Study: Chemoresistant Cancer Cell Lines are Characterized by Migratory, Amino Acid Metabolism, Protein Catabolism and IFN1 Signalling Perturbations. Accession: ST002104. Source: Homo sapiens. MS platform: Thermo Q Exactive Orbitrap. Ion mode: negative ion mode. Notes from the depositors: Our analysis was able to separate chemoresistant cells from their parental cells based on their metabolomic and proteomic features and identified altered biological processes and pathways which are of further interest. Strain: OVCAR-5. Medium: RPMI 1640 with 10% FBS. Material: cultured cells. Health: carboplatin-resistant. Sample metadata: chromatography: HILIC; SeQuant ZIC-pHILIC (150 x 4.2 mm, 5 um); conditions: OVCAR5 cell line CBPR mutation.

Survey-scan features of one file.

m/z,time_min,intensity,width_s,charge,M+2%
419.0005,14.93,4.6e5,9,-,-
406.0492,14.93,4.3e5,8,-,-
207.0360,14.93,4.2e5,6,-,-
379.8765,14.93,4.2e5,11,-,-
633.6936,14.93,4.1e5,9,-,-
509.8215,14.93,4.0e5,10,-,-
225.0020,14.93,3.8e5,15,-,-
127.0511,14.93,3.6e5,8,-,-
132.8528,14.93,3.3e5,16,-,-
401.8585,14.94,2.4e6,12,-,-
130.0507,14.94,2.0e6,9,-,-
359.0437,14.94,1.8e6,9,-,-
474.9615,14.94,1.4e6,11,-,-
452.9800,14.94,9.0e5,10,-,-
373.0389,14.94,8.5e5,7,-,-
131.0348,14.94,7.7e5,11,-,-
517.7766,14.94,7.2e5,16,-,-
454.9774,14.94,6.5e5,12,-,-
575.7353,14.94,5.6e5,15,-,-
497.8130,14.94,5.4e5,11,-,-
348.0909,14.94,5.3e5,9,-,-
233.9962,14.94,5.0e5,13,-,-
332.9472,14.94,4.9e5,20,-,-
274.7917,14.94,4.7e5,30,-,-
218.8776,14.94,4.5e5,15,-,-
648.8367,14.94,4.4e5,12,-,-
265.9567,14.94,4.4e5,16,-,-
318.9374,14.94,4.0e5,6,-,-
710.7897,14.94,3.9e5,6,-,-
714.4761,14.94,3.7e5,9,-,-
451.9960,14.94,3.6e5,7,-,-
219.0338,14.94,3.4e5,12,-,-
314.0963,14.94,3.1e5,7,-,-
263.9596,14.96,2.3e6,13,-,-
273.9917,14.96,2.1e6,13,-,-
231.9992,14.96,1.6e6,10,-,-
399.8617,14.96,1.5e6,13,-,-
417.0024,14.96,1.5e6,10,-,-
476.9587,14.96,1.2e6,9,-,-
534.9168,14.96,1.2e6,9,-,-
